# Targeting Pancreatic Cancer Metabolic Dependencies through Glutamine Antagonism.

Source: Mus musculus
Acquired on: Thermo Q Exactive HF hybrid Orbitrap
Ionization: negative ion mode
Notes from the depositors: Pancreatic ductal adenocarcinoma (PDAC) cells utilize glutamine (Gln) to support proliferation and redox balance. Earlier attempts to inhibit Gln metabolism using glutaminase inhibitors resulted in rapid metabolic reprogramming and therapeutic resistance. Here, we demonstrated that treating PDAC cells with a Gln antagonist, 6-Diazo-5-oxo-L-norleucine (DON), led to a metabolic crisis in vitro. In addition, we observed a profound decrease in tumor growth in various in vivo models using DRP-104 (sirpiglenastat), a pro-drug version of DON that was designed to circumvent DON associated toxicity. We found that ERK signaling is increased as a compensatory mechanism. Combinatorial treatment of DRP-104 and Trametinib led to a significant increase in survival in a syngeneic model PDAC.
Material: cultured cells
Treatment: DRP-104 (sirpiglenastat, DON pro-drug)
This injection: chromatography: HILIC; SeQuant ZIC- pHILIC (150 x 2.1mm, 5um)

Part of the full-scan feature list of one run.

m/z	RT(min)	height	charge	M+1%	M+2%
130.0609	10.94	9.6e5	1	2	-
215.0888	10.94	8.3e5	1	6	34
256.0947	10.94	7.3e5	1	6	-
117.0180	10.94	3.3e5	-	-	-
349.0708	10.94	2.8e5	1	13	-
171.0053	10.97	4.5e6	1	2	1
318.0950	10.97	9.8e5	1	7	-
197.0211	10.97	5.4e5	1	6	-
391.0915	10.97	3.0e5	1	13	-
102.0182	10.97	2.7e5	-	-	-
162.0691	10.97	2.1e5	-	-	-
163.0724	10.99	9.5e6	-	-	-
118.0497	10.99	8.9e6	1	2	-
154.0611	10.99	6.9e6	1	3	-
132.8666	10.99	2.6e6	-	-	-
123.0601	11.02	7.6e5	-	-	-
74.0235	11.02	7.1e5	-	-	-
118.0269	11.02	2.2e5	-	-	-
163.0342	11.02	2.0e5	-	-	-
346.0554	11.08	5.9e6	1	7	1
231.0978	11.08	5.5e5	1	6	-
88.0392	11.19	3.7e6	1	2	-
208.9339	11.19	5.0e5	-	-	-
92.0463	11.21	6.7e5	-	-	-
139.9834	11.27	1.8e6	1	1	3
125.8986	11.27	8.2e5	-	-	-
166.0533	11.29	1.7e6	-	-	-
172.9571	11.29	2.2e5	-	-	-
71.0126	11.31	4.3e5	-	-	-
179.0552	11.31	2.5e5	1	5	-
113.0231	11.34	5.6e5	1	2	-
249.0546	11.36	4.6e6	1	5	2
123.9008	11.36	1.6e6	-	-	-
367.1043	11.36	7.4e5	1	9	-
171.0766	11.36	4.2e5	1	3	-
271.0361	11.36	2.1e5	1	7	-
170.9960	11.39	2.5e5	-	-	-
218.0660	11.39	2.2e5	-	-	-
108.0111	11.41	6.0e5	-	-	-
257.0772	11.43	8.0e5	1	6	-
